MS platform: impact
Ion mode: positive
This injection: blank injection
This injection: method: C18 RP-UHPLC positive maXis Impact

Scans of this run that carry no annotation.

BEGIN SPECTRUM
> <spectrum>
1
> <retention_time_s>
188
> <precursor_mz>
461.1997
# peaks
461.1987 : 100, 459.1826 : 40, 459.1143 : 1, 337.2080 : 1, 102.0909 : 2, 89.0625 : 1
END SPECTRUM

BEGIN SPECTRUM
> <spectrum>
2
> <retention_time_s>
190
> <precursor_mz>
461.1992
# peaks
461.1994 : 100, 459.1848 : 26, 458.3358 : 2, 103.0941 : 3, 102.0911 : 3
END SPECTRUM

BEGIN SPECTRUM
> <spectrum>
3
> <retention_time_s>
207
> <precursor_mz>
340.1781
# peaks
251.0770 : 100, 233.0757 : 85, 181.0406 : 86
END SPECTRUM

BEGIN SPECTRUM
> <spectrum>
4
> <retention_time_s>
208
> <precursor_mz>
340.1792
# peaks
340.1748 : 100, 331.2136 : 56, 251.0712 : 54
END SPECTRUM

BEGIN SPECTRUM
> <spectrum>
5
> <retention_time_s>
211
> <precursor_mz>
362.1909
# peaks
362.1888 : 100, 359.6870 : 44, 359.1851 : 24, 338.9104 : 19, 251.0805 : 20, 207.0526 : 18, 98.0590 : 17, 89.0602 : 17
END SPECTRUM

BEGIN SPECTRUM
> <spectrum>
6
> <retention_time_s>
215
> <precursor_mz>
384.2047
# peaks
384.2056 : 100, 382.2097 : 9, 381.6968 : 24, 381.1961 : 7, 331.2138 : 6, 313.2010 : 5, 177.1114 : 6, 89.0593 : 6
END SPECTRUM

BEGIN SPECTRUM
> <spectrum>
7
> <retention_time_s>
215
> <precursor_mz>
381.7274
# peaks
365.1462 : 50, 359.6831 : 28, 359.1854 : 100, 331.2253 : 68, 321.1247 : 75, 277.0948 : 63, 262.1303 : 47, 252.0825 : 33,
251.0794 : 100, 240.1120 : 33, 233.0707 : 49, 207.0514 : 64, 205.0894 : 36, 177.1124 : 46, 144.0772 : 40, 133.0864 : 90,
89.0600 : 95
END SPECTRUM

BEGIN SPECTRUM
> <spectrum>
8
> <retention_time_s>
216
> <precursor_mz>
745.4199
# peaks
745.4198 : 100, 745.2476 : 1, 745.2050 : 1
END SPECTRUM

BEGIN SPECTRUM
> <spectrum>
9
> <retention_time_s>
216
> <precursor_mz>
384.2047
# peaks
384.2055 : 100, 382.2023 : 15, 381.6997 : 25, 359.6907 : 9, 277.0966 : 9, 251.0762 : 12, 177.1151 : 8, 133.0866 : 7,
89.0614 : 17
END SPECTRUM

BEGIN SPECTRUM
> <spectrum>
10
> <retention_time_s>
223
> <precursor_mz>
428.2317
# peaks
428.2315 : 100, 426.2275 : 5, 425.7239 : 23, 425.2229 : 17, 293.1422 : 3, 277.0938 : 5, 262.1266 : 4, 251.0807 : 11,
240.1151 : 3, 218.0995 : 5, 207.0539 : 4, 177.1099 : 4, 174.0730 : 4, 163.0261 : 3, 161.0638 : 2, 145.0490 : 3,
144.0771 : 4, 133.0871 : 6, 89.0595 : 10
END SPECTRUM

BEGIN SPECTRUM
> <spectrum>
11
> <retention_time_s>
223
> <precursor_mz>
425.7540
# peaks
331.2137 : 48, 313.2039 : 34, 251.0825 : 42, 177.1111 : 37, 174.0721 : 33, 133.0862 : 61, 89.0586 : 100
END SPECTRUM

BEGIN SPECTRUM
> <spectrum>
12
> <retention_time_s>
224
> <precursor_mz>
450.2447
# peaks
450.2438 : 100, 448.7407 : 2, 448.2387 : 4, 447.7351 : 14, 447.2378 : 19, 425.2313 : 2, 277.0908 : 2, 262.1304 : 2,
251.0803 : 3, 233.0667 : 3, 218.1005 : 3, 207.0561 : 2, 177.1124 : 5, 166.0942 : 2, 155.0702 : 5, 141.0533 : 2,
133.0860 : 7, 89.0607 : 5
END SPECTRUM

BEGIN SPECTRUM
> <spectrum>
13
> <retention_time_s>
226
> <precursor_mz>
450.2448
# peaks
450.2459 : 100, 448.2332 : 7, 447.7364 : 12, 447.2363 : 25, 251.0826 : 4, 177.1119 : 5, 155.0680 : 9, 144.0777 : 7,
143.0684 : 4, 133.0861 : 14, 89.0607 : 6
END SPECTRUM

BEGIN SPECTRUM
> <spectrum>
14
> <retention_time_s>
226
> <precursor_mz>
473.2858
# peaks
473.2856 : 52, 426.2830 : 7, 403.1924 : 16, 302.1907 : 3, 298.1683 : 3, 184.1689 : 8, 133.0841 : 3, 128.1084 : 7,
125.0941 : 6, 124.1185 : 4, 123.1163 : 25, 103.0939 : 7, 102.0913 : 100, 81.0723 : 4
END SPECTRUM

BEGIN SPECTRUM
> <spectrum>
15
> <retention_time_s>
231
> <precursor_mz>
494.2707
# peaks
494.2720 : 100, 492.2597 : 6, 491.7714 : 6, 491.2580 : 19, 385.0482 : 10, 333.0631 : 4, 311.0842 : 3, 277.0959 : 3,
177.1126 : 7, 144.0763 : 6, 133.0857 : 9, 89.0591 : 8
END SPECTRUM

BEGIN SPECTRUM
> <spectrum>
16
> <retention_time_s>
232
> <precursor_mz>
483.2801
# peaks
403.0590 : 6, 387.0523 : 5, 386.0486 : 19, 386.0109 : 3, 385.0495 : 100, 370.0280 : 4, 369.0287 : 4, 368.0414 : 5,
367.0404 : 17, 349.0270 : 4, 312.0788 : 6, 311.0818 : 53, 245.1080 : 5, 218.0211 : 7, 177.1097 : 3, 157.0816 : 4,
156.0765 : 25, 156.0118 : 17, 155.0668 : 3, 133.0854 : 11, 89.0617 : 5
END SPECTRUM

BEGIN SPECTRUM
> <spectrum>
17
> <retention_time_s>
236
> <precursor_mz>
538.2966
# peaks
538.2982 : 100, 536.2797 : 3, 535.7901 : 7, 535.2859 : 13, 311.0830 : 2, 177.1129 : 4, 155.0721 : 2, 144.0772 : 5,
133.0881 : 7, 89.0600 : 4
END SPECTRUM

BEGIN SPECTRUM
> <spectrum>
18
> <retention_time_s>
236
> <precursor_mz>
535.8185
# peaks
534.2631 : 36, 533.2562 : 100, 166.0894 : 6, 144.0768 : 9, 133.0875 : 16, 89.0601 : 13
END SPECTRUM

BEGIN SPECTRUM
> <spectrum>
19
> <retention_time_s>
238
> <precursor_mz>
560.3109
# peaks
560.3123 : 100, 558.3076 : 3, 557.3019 : 4, 177.1114 : 2, 166.0943 : 2, 144.0740 : 3, 133.0859 : 5
END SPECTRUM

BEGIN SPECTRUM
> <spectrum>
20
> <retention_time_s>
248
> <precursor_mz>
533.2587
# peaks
533.2558 : 100, 531.2479 : 5, 530.2958 : 11, 155.0719 : 4
END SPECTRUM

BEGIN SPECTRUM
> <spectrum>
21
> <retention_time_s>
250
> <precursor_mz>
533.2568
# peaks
533.2571 : 100, 530.2896 : 14, 155.0720 : 4
END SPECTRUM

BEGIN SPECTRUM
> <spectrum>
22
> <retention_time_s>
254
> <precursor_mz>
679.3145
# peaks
679.3165 : 100, 677.3039 : 2, 155.0723 : 4
END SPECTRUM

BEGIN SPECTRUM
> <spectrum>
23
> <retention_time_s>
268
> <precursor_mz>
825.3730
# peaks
825.3772 : 100, 823.3828 : 5, 155.0695 : 8
END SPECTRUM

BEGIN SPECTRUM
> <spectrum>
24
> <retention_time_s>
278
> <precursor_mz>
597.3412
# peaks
597.3420 : 100, 595.3514 : 32, 184.0732 : 3, 155.0721 : 5
END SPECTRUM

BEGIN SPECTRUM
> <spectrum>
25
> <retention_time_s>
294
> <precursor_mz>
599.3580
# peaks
599.3577 : 100, 597.3409 : 14, 597.2762 : 2, 596.3161 : 2, 512.2870 : 2, 373.1874 : 2
END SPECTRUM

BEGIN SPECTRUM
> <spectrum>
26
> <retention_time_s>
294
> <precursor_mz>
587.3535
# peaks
587.3557 : 100, 585.3372 : 5, 363.1958 : 5, 155.0709 : 11
END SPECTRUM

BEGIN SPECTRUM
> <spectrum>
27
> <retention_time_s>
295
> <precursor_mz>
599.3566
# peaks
599.3560 : 100, 597.3461 : 8, 375.2057 : 1, 373.1866 : 3, 155.0702 : 2
END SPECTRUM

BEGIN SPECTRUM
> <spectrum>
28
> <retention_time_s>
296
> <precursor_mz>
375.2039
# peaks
375.2054 : 100, 373.1863 : 24, 331.2144 : 6
END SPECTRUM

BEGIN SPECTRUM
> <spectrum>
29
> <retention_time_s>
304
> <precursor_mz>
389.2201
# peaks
389.2198 : 100, 387.2060 : 20, 302.1537 : 6, 195.1176 : 3
END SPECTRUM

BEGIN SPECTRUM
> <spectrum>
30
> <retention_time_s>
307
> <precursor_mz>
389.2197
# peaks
389.2184 : 100, 387.2076 : 13, 343.2432 : 4, 303.1649 : 4, 302.1537 : 4
END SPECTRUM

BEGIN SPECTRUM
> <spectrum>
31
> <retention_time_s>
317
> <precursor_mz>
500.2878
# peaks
500.2892 : 100, 498.2690 : 9, 416.2411 : 5, 415.2368 : 19, 413.2114 : 3
END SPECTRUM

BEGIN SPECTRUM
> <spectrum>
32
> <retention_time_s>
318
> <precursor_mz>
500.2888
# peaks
500.2903 : 100, 498.2766 : 6, 416.2415 : 4, 415.2394 : 16, 155.0658 : 5
END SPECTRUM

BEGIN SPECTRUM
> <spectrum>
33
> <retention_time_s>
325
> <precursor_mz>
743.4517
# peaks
392.2423 : 3, 391.2348 : 18, 390.2246 : 28, 389.2199 : 100, 389.1527 : 2, 378.2228 : 15, 377.2198 : 49, 155.0710 : 3
END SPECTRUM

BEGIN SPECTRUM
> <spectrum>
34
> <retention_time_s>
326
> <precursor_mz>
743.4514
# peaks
599.5010 : 2, 392.2357 : 4, 391.2324 : 19, 390.2243 : 24, 389.2206 : 100, 378.2256 : 8, 377.2194 : 44
END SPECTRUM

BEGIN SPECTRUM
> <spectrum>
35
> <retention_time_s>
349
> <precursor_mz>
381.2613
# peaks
381.2608 : 100, 337.1202 : 4, 335.1439 : 5, 213.0361 : 32, 173.0775 : 8, 171.0625 : 19
END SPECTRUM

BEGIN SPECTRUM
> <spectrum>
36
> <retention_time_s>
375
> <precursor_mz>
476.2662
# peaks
476.2644 : 13, 423.1729 : 12, 406.1649 : 5, 405.1664 : 15, 387.1448 : 4, 256.2352 : 18, 255.2327 : 100
END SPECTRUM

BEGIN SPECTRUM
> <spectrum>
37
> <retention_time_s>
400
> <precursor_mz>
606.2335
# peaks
606.2366 : 46, 603.4094 : 3, 484.2508 : 4, 483.2526 : 12, 482.2523 : 47, 341.3242 : 4, 340.3196 : 14, 284.2680 : 31,
283.2636 : 100, 283.1840 : 4, 204.0318 : 23, 184.0713 : 13, 142.9402 : 8, 104.1070 : 4
END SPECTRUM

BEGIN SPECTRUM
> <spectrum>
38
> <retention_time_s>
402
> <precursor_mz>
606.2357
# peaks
606.2367 : 38, 483.2608 : 6, 482.2521 : 28, 341.3244 : 5, 340.3222 : 17, 284.2669 : 22, 283.2625 : 100, 204.0289 : 12,
184.0746 : 24, 142.9361 : 11
END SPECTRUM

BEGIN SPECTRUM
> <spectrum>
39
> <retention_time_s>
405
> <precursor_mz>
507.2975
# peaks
507.2976 : 100, 505.2831 : 32, 504.3688 : 5, 504.2596 : 12, 283.2621 : 12, 184.0717 : 8, 104.1080 : 6
END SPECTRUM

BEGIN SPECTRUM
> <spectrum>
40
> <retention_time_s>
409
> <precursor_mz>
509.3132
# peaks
509.3135 : 86, 507.2993 : 100, 507.2092 : 4, 506.2838 : 4, 285.2703 : 8, 284.2652 : 4, 283.2637 : 12
END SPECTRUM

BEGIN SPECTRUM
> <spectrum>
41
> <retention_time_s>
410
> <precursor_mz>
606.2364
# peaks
606.2338 : 33, 484.2505 : 6, 483.2519 : 13, 482.2534 : 37, 476.2338 : 9, 340.3190 : 25, 284.2676 : 14, 283.2622 : 100,
204.0297 : 21, 184.0717 : 25
END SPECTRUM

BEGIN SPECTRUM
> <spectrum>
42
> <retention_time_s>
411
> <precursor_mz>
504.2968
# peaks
504.2970 : 21, 380.3171 : 4, 284.2652 : 16, 283.2625 : 100, 222.0376 : 2, 102.0912 : 9
END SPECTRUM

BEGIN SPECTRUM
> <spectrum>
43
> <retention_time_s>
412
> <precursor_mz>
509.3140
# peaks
509.3144 : 100, 507.2984 : 52, 506.2895 : 4, 426.3236 : 4, 424.2600 : 3, 382.2865 : 2, 372.1654 : 3, 285.2719 : 5,
284.2641 : 7, 283.2626 : 10, 144.0632 : 7, 135.0658 : 3
END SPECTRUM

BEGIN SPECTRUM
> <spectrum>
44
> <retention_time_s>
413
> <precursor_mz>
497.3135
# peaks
497.3124 : 100, 495.2974 : 41, 495.2220 : 5, 495.1639 : 3, 283.2686 : 6, 145.1010 : 4
END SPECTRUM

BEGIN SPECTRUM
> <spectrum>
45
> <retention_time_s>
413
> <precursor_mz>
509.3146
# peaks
509.3141 : 100, 507.2969 : 33, 506.2903 : 2, 285.2711 : 5, 284.2671 : 2, 283.2607 : 3, 144.0596 : 3
END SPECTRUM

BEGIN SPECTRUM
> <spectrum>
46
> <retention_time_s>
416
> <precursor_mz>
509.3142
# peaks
509.3136 : 100, 507.2986 : 16, 507.2420 : 1, 206.0757 : 1, 144.0611 : 1, 134.0575 : 1
END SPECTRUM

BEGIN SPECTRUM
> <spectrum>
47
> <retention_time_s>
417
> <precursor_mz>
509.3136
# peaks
509.3136 : 100, 507.2982 : 15, 448.2442 : 2, 144.0593 : 1, 134.0579 : 2
END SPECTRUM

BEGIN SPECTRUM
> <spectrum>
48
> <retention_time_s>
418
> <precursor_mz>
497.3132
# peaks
497.3148 : 100, 495.2946 : 51, 242.1388 : 5, 184.0716 : 8, 157.1027 : 9
END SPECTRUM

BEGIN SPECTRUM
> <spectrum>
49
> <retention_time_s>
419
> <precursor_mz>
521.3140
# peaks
521.3135 : 100, 519.2993 : 21, 519.2302 : 4, 341.3046 : 12, 185.0768 : 4, 184.0725 : 48, 184.0350 : 3, 104.1080 : 12,
86.0945 : 4
END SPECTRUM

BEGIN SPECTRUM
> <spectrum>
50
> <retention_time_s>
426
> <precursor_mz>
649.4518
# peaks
649.4508 : 100, 647.4037 : 2, 184.0728 : 16
END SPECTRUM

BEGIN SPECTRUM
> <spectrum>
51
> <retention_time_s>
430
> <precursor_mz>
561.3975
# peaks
561.3968 : 100, 288.9229 : 2, 283.2641 : 2
END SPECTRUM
